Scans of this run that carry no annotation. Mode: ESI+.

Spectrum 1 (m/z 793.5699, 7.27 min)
strong: 793.5632
weak: 147.1139, 151.1133, 209.0813, 309.2807, 521.3484, 604.5740, 607.4017, 774.3074, 789.4763, 790.6251, 791.4988, 791.5443, 791.5812

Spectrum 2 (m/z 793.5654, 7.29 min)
strong: 793.5639
weak: 89.0574, 133.0855, 153.0190, 163.1061, 206.1037, 439.2989, 603.5563, 605.5474, 644.4372, 774.2212, 777.8519, 791.4825, 791.5690

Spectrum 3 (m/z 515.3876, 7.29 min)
strong: 515.3950
weak: 89.0617, 97.1014, 144.0774, 149.1115, 176.1539, 264.1973, 278.1142, 283.2636, 293.1915, 302.9381, 311.0121, 387.2649, 513.3331

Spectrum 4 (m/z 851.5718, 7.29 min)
strong: 851.5770
weak: 149.0635, 211.1363, 245.1599, 370.9050, 442.2237, 495.7695, 735.5226, 735.5713, 793.7542, 794.5502, 802.1113, 848.5754, 849.4934

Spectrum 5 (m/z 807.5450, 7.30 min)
strong: 807.5450
weak: 124.9990, 184.0737, 185.0748, 400.9945, 551.2900, 572.7945, 623.5748, 794.5406, 800.6063, 803.4142, 803.5132, 804.5038, 805.0120

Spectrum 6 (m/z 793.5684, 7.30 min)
strong: 793.5648
weak: 177.1002, 201.1072, 283.0157, 301.2334, 382.2313, 398.2632, 534.2379, 615.1883, 671.5018, 707.3550, 789.4981, 790.4393, 790.9884

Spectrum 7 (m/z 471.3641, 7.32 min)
strong: 471.3690
weak: 94.0724, 103.0712, 191.1702, 197.0838, 203.0227, 218.8874, 241.1200, 251.0738, 264.1989, 309.2881, 331.1452, 383.0369, 411.3383

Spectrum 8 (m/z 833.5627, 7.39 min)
strong: 833.5574
weak: 137.1356, 232.2286, 275.1237, 280.8912, 343.2335, 486.3406, 746.9896, 788.9827, 803.4630, 822.2026, 830.8076, 831.4249, 831.5566

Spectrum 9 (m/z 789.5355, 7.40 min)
strong: 789.5327
weak: 184.0744, 187.1427, 218.1728, 241.2065, 263.0681, 269.1413, 327.1773, 359.2302, 420.3632, 507.2750, 603.5403, 785.4685, 785.5206

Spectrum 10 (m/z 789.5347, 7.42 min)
strong: 789.5349
weak: 89.0586, 96.0905, 310.2836, 352.2540, 379.2585, 441.2397, 602.7383, 603.5285, 603.6066, 604.5524, 682.5593, 730.4487, 787.5070

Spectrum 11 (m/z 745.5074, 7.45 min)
strong: 745.5078
weak: 80.0526, 85.1025, 163.0941, 183.0463, 184.0750, 197.0757, 223.0730, 330.2407, 377.1833, 386.2601, 483.3562, 742.4653, 743.4464

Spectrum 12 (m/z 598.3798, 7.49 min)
strong: 311.3043, 598.3856
weak: 133.0926, 154.1548, 183.2140, 203.1394, 223.1403, 254.1436, 309.2807, 312.2984, 411.2769, 459.3372, 569.2477, 573.0070

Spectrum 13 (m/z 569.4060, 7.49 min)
strong: 569.4014
weak: 133.0798, 254.1446, 256.0860, 311.2910, 362.1555, 455.2900, 511.3746, 531.3270, 553.6337, 565.8434, 567.3004, 567.3724, 567.8439

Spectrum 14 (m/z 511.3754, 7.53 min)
strong: 133.0848, 451.3492, 511.3755
weak: 88.0860, 149.1315, 187.1470, 201.0115, 211.1483, 239.0860, 248.1331, 346.6676, 381.2959, 495.4114, 508.8185

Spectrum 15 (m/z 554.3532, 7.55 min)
strong: 554.3534
weak: 85.1009, 101.0614, 128.0600, 175.1476, 179.0848, 184.9418, 291.1600, 297.2622, 300.1519, 512.3780, 551.8491, 552.3486, 552.6441

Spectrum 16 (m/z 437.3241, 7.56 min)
strong: 437.3237
weak: 79.0552, 82.0750, 143.0112, 149.0222, 203.1788, 209.8807, 259.0993, 310.2715, 372.0100, 389.3522, 399.3190, 435.2968, 435.3253

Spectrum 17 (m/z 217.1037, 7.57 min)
strong: 217.1063
weak: 90.9759, 135.9192, 156.1430, 161.0466

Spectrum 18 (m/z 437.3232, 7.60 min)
strong: 437.3236
weak: 81.0695, 103.0722, 152.1520, 229.0280, 268.9967, 377.1656, 435.2981

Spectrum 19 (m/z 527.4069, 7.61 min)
strong: 525.3769, 527.4058
weak: 136.1231, 189.1658, 191.1729, 284.6890, 467.3838, 468.3747, 509.3763, 522.3388, 523.3764, 524.3745, 525.2844, 525.8549

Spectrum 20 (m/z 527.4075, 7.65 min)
strong: 527.4073
weak: 107.0488, 107.0864, 121.1052, 133.1018, 191.1840, 409.3851, 410.3858, 467.3057, 467.3836, 468.3795, 469.3994, 524.3497, 525.3775

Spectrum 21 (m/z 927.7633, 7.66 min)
strong: 423.3471, 424.3430, 527.4080, 528.4062
weak: 422.3317, 425.3607, 467.3736, 529.4036, 568.4365, 624.7335, 903.0422, 923.6115, 924.5690, 925.6207

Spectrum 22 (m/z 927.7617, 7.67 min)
strong: 423.3443, 424.3489, 527.4034, 528.4120
weak: 191.1808, 283.2748, 333.2108, 422.3205, 425.3477, 467.3832, 523.3548, 529.4265, 923.6588, 927.7549

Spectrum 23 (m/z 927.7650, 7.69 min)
strong: 423.3424, 527.4053, 528.4081
weak: 184.0748, 197.1276, 233.9954, 305.1544, 401.1640, 422.3113, 424.3486, 425.3684, 529.4240, 924.6516, 927.7556

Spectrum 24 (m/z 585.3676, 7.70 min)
strong: 527.4072, 528.4132, 583.3726, 585.3607
weak: 80.9487, 82.9457, 133.0852, 183.2154, 312.2953, 377.2106, 449.3654, 528.3788, 535.3837, 582.7165

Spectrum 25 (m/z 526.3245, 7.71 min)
strong: 82.9400, 95.0871, 133.0922, 172.0658, 175.1489, 198.1328, 269.2233, 467.3644, 467.7236, 484.8434, 509.3635, 516.8429, 524.4491, 526.3267

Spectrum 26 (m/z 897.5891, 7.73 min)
strong: 897.5959
weak: 256.1559, 321.2609, 333.2077, 334.0946, 380.2007, 449.1963, 465.1965, 709.9633, 796.3826, 805.8860, 811.4737, 894.4657, 895.6298

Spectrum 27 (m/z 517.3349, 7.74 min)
strong: 311.2879, 517.3328
weak: 145.1095, 155.1004, 241.1491, 242.8967, 309.0571, 309.8668, 314.9808, 427.3690, 465.2313, 487.8238, 515.3072, 515.4007

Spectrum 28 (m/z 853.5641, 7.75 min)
strong: 851.5995, 853.5623
weak: 121.0945, 146.0814, 205.2055, 323.1384, 345.2106, 389.1766, 590.4017, 696.9166, 806.5106, 833.1910, 837.5450, 849.5244

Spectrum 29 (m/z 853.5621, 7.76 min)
strong: 851.5925, 851.6313, 853.5681
weak: 161.0170, 199.0910, 243.1142, 269.0436, 459.2243, 518.3646, 726.1725, 747.0984, 834.9834, 842.4836, 849.6818

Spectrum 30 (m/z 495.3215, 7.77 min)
strong: 493.3473, 495.3154
weak: 89.0582, 111.0777, 197.2303, 200.0390, 210.0789, 259.1580, 311.3011, 329.2688, 371.2305, 392.9804, 460.2051, 493.3006

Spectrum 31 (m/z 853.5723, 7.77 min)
strong: 851.6063, 853.5635
weak: 141.0919, 252.1261, 298.1658, 460.2921, 528.6332, 607.8212, 760.9448, 813.4213, 849.5516, 850.5453, 850.5865, 851.5242

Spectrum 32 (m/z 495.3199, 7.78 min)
strong: 495.3236
weak: 89.0596, 113.1339, 259.1246, 277.0210, 307.1212, 311.2938, 322.1569, 327.2939, 420.1393, 453.3329, 459.3317, 493.2308, 493.3070

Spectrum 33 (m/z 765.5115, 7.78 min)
strong: 763.5599, 765.5145
weak: 133.0856, 163.1108, 286.1883, 307.2714, 419.2405, 495.3465, 514.3377, 746.4274, 753.4638, 761.3424, 761.5176, 762.9859

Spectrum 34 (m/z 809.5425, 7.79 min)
strong: 807.5744, 809.5387
weak: 135.0440, 143.0034, 199.1013, 253.1346, 265.1698, 528.4504, 748.5402, 805.5323, 806.0087, 806.5604, 807.1107, 807.6358

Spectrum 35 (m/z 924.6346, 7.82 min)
strong: 922.0012, 924.6339
weak: 197.1260, 199.1514, 251.2120, 397.8098, 565.9588, 620.3682, 672.4019, 677.9825, 715.6022, 868.5329, 922.8825, 923.0364

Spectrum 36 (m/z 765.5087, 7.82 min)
strong: 311.2926, 762.4705, 763.5331, 765.5131
weak: 166.0791, 169.1973, 346.0117, 387.3590, 527.4091, 551.3323, 593.8620, 681.9216, 716.9491, 762.9980

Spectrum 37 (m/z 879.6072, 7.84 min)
strong: 879.6004
weak: 181.0872, 215.1260, 227.1985, 459.3441, 543.0505, 595.3237, 606.9068, 677.4067, 689.4491, 876.0335, 876.5012, 877.5356, 878.0204

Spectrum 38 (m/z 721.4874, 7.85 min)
strong: 718.4879, 719.5217, 721.4872
weak: 131.0721, 309.1266, 311.3019, 323.0646, 342.6911, 467.0262, 623.3839, 661.9291, 662.4093, 717.5205, 718.9427

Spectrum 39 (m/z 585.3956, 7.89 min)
strong: 585.3969
weak: 113.0606, 133.9700, 161.0919, 167.1077, 178.0922, 319.1351, 320.1267, 323.1930, 377.3284, 380.7844, 442.7633, 582.3830, 583.3885

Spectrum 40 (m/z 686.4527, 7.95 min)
strong: 684.4720, 686.4528
weak: 87.0436, 179.1255, 255.1549, 336.2484, 337.2343, 382.1992, 450.2641, 529.3707, 633.2928, 678.2661, 683.3521, 683.9347

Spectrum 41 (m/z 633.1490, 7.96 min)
strong: 311.2957, 633.1489
weak: 89.0617, 223.0633, 224.0680, 288.0065, 373.0996, 475.3788, 606.3569, 625.3481, 629.4363, 630.4094, 631.4326, 631.4745

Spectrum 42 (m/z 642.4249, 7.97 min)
strong: 642.4253
weak: 124.0818, 221.1393, 251.0709, 297.3201, 309.2755, 312.3052, 317.1571, 349.2750, 437.3799, 493.0375, 520.4238, 610.9564, 631.4403

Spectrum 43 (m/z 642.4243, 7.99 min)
strong: 642.4197
weak: 80.9472, 89.0587, 171.0370, 213.1098, 227.8968, 291.8560, 311.2963, 378.8356, 479.2558, 632.4205, 638.4457, 639.3995, 640.5080

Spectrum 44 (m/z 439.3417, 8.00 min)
strong: 439.3387
weak: 159.1181, 198.1499, 205.1720, 268.7765, 273.2216, 279.2056, 297.2158, 304.2321, 328.2338, 423.3114, 423.3578, 437.3327

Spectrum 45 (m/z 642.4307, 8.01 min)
strong: 185.1162, 341.3401, 565.0364, 639.9559, 642.4218
weak: 83.0780, 153.0013, 158.9181, 181.1166, 199.1233, 389.2383, 402.3066, 422.3439, 462.2901

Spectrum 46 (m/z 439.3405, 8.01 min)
strong: 439.3410
weak: 123.0417, 153.1302, 187.1462, 189.1552, 191.1826, 193.0816, 203.1577, 213.1268, 269.2332, 301.2521, 313.9784, 337.1949, 437.2426

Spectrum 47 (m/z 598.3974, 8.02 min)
strong: 598.3983
weak: 113.0576, 135.0966, 262.9375, 287.1795, 432.2543, 561.3939, 565.3907, 567.3624, 571.7567, 582.4856, 596.1346, 596.3751, 596.4072

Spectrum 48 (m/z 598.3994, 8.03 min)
strong: 598.3987
weak: 133.0965, 163.1104, 199.1249, 229.1747, 231.1003, 245.1379, 254.1468, 281.9978, 287.1524, 384.0114, 472.3046, 595.9160, 596.3728

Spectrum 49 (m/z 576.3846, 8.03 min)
strong: 576.3855
weak: 81.0738, 89.0598, 121.0608, 199.1252, 254.1468, 402.8484, 494.3428, 517.8775, 537.0702, 537.3137, 559.1272, 573.4359, 574.3715

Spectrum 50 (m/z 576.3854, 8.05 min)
strong: 576.3818
weak: 133.0862, 139.0835, 158.9856, 199.1480, 261.1375, 370.7225, 370.8004, 512.5204, 532.4371, 555.3531, 573.4199, 573.4785, 574.4820

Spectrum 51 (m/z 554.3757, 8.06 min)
strong: 554.3680
weak: 85.1008, 109.0660, 153.0579, 190.9106, 199.1264, 232.1227, 274.1881, 299.2689, 312.2572, 426.8966, 551.3842, 551.4155, 552.3708

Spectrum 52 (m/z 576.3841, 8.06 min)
strong: 576.3814
weak: 182.8932, 211.0920, 224.9316, 244.1602, 293.2213, 331.1643, 498.3445, 509.9908, 566.4056, 573.2222, 573.4183, 573.4412, 574.4059

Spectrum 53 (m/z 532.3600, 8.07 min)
strong: 89.0592, 133.0883, 165.1221, 166.0859, 168.1005, 171.1216, 195.1428, 210.1208, 228.1314, 261.0978, 337.3272, 343.2104, 358.2765, 529.4051

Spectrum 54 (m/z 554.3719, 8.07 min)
strong: 133.0926, 217.1045, 552.3688, 552.8615, 554.3729
weak: 99.1174, 211.0974, 297.3321, 423.1427, 428.7613, 495.1654, 507.2762, 551.4161, 552.2229

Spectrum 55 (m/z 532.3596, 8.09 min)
strong: 111.0877, 395.2201, 532.3585
weak: 171.8960, 184.8783, 236.8699, 267.2010, 282.2831, 395.3041, 475.3100, 529.3464, 529.3883, 529.8794

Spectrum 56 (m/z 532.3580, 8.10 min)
strong: 89.0622, 532.3596
weak: 133.0889, 177.0816, 177.1112, 177.1620, 301.2199, 315.0284, 377.1994, 389.2960, 395.2263, 438.2818, 473.2772

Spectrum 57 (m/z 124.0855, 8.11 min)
strong: 124.0866
weak: 83.0593, 84.0447, 96.0461, 115.9635

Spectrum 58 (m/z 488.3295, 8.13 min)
strong: 488.3309
weak: 131.0631, 179.1048, 199.1279, 227.1463, 235.1355, 267.0190, 288.9946, 307.8303, 311.7126, 325.2699, 420.8707, 485.8500, 486.3445

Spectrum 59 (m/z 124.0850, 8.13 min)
strong: 124.0865
weak: 123.0913

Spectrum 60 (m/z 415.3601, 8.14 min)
strong: 397.3522, 415.3563
weak: 81.0699, 136.0463, 146.1072, 157.1153, 175.1047, 179.1079, 202.1133, 205.1465, 238.1615, 239.1826, 401.2543, 413.3297

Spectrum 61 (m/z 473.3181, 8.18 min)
strong: 249.0683, 305.1308, 361.1961, 362.1996, 417.2573
weak: 163.1515, 187.1470, 219.2118, 226.8817, 227.0929, 363.1973, 418.2554, 456.1883, 471.3338

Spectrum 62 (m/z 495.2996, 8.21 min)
strong: 495.3003
weak: 83.0493, 153.0046, 164.1046, 184.0723, 238.8319, 258.0748, 267.1594, 313.8303, 375.1638, 390.2381, 448.3238, 455.3502, 483.0809

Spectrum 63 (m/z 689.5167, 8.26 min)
strong: 689.5168
weak: 115.9607, 135.0814, 184.8757, 198.1827, 253.1028, 345.0797, 397.3044, 421.2572, 482.6730, 488.7943, 686.9306, 687.4272, 687.4965

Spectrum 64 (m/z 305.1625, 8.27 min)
strong: 80.9500, 201.0627, 203.8708, 274.8820, 287.0639

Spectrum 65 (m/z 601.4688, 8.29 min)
strong: 601.4651
weak: 87.0445, 107.9643, 214.9879, 230.9818, 260.1845, 284.8152, 310.9797, 312.3018, 364.1666, 381.2303, 425.1902, 533.3360, 599.4147

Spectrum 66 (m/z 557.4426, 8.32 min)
strong: 557.4431
weak: 80.9490, 82.9426, 90.9754, 155.0095, 157.0913, 173.0829, 344.7663, 426.3498, 446.7271, 502.3894, 516.1697, 554.9755, 555.2723

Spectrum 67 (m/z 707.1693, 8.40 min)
strong: 707.1666
weak: 131.9698, 217.0885, 223.0457, 356.0695, 357.0585, 372.1036, 373.0962, 430.0912, 446.1287, 522.3232, 538.4846, 704.3633, 704.4896

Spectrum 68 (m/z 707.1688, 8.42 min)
strong: 707.1678
weak: 160.1086, 190.0225, 202.9100, 225.0418, 239.0968, 271.2039, 355.0771, 373.0997, 413.3481, 447.1247, 656.3486, 675.3572, 704.5111

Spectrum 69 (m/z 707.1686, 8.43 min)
strong: 707.1696
weak: 103.0637, 227.0503, 299.0626, 301.0471, 357.0814, 373.0955, 404.0752, 423.0892, 541.0044, 568.9687, 703.4785, 704.3978, 705.5470

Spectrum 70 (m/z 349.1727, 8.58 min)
strong: 121.1032, 211.1045, 262.9356, 266.1232, 305.1626, 331.2701, 347.1738, 347.1995

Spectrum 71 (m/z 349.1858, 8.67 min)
strong: 347.1674, 349.1861
weak: 207.0470, 283.1434, 347.0374

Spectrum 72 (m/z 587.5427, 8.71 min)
strong: 587.5460
weak: 80.9476, 125.9891, 208.9091, 216.1021, 228.9630, 248.8761, 250.0761, 264.8516, 386.1342, 428.2994, 466.1439, 505.6848, 512.3802

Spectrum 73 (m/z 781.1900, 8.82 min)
strong: 781.1838
weak: 80.9517, 123.0781, 163.9080, 190.9020, 285.0074, 287.0065, 299.0657, 317.0031, 355.0714, 356.0891, 372.0959, 649.4603, 777.5140

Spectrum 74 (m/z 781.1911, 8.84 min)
strong: 781.1902
weak: 90.9776, 172.9413, 196.9087, 225.0455, 235.1969, 270.0130, 300.0599, 361.0203, 371.1009, 372.0977, 447.1238, 715.2203, 744.0574

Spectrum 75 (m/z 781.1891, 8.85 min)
strong: 781.1852
weak: 223.0624, 282.8267, 300.0499, 311.8869, 355.0694, 372.0935, 373.0962, 395.6616, 432.0618, 447.1191, 599.4984, 744.1691, 757.5228

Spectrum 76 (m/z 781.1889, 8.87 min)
strong: 356.0733, 781.1889
weak: 184.8843, 278.1284, 305.1516, 373.1225, 472.2868, 505.0749, 522.1294, 641.4387, 714.6992, 778.0123, 778.1726, 778.2368

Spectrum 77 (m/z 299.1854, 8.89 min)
strong: 299.1810
weak: 132.1014, 140.1039, 141.0904, 162.9038, 193.1006, 205.1180, 253.1630, 279.0041, 281.1640, 283.1476, 283.1970

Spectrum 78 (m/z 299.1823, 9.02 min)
strong: 299.1838
weak: 97.0625, 129.9898, 133.0839, 159.0033, 184.8963, 187.1539, 224.1364, 225.1251, 297.2430

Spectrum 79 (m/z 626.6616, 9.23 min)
strong: 190.9033, 623.0311, 624.0316
weak: 208.9104, 243.9415, 246.9170, 247.9314, 267.9414, 289.9428, 291.9435, 331.9558, 351.1296, 413.9803, 541.0113

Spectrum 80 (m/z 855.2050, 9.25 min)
strong: 208.9086, 371.1022, 373.0962, 374.0827, 855.2116
weak: 108.0851, 190.8736, 223.0648, 268.9757, 359.0276, 372.0941, 372.1539, 530.6642, 579.1163

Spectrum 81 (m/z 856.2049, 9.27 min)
strong: 445.1150, 856.2095
weak: 208.9368, 313.1635, 327.6909, 328.9967, 359.8162, 427.7949, 493.1120, 526.7402, 558.9763, 588.5906, 727.0490, 759.4971

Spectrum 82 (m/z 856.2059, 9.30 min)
strong: 190.9034, 299.0722, 371.1017, 373.0912, 856.2079
weak: 149.0537, 165.0737, 280.7986, 300.0720, 362.9453, 433.0307, 468.3189, 518.2691, 671.2088

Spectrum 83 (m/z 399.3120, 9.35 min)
strong: 399.3109
weak: 115.9613, 123.1120, 163.0918, 200.0309, 208.9092, 226.9483, 232.9819, 332.9972, 346.9863, 353.9590, 377.9933, 393.9731, 397.1865

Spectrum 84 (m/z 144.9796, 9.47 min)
strong: 121.9657, 144.9805
weak: 123.9636, 131.9637

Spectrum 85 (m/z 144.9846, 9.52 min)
strong: 121.9660, 144.9844
weak: 99.0443, 113.0355, 122.9023, 122.9686, 123.9262, 123.9598, 131.9591, 137.9821

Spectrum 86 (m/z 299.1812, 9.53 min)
strong: 299.1833
weak: 133.0941, 166.9725, 202.8839, 207.2085, 213.1497, 253.1804, 297.1281, 297.2392

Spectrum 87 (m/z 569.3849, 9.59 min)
strong: 282.2800, 569.3843
weak: 80.9438, 95.0889, 140.9706, 173.0775, 178.0456, 192.9065, 284.9037, 311.9093, 416.9314, 502.2303, 567.3309, 567.4415

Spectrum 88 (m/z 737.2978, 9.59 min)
strong: 569.3788, 570.3843, 571.3900
weak: 195.0630, 205.0757, 345.1424, 398.1967, 400.7484, 457.2728, 497.7231, 519.0212, 522.8372, 567.2947, 733.0857

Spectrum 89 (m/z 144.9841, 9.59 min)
strong: 121.9657, 144.9824
weak: 118.9685, 121.9452, 123.9649, 126.0570, 131.9617

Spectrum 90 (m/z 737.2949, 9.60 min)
strong: 569.3798, 570.3843, 571.3895
weak: 173.0741, 177.0166, 272.9216, 277.1437, 285.2130, 295.0833, 310.1311, 490.4467, 569.4575, 569.8624, 570.1601

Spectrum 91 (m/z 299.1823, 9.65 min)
strong: 253.1804, 299.1805
weak: 80.9489, 138.9047, 148.0973, 184.8911, 190.9041, 241.0353, 241.1021, 243.1913, 255.1412, 283.1754, 297.1658, 297.2060
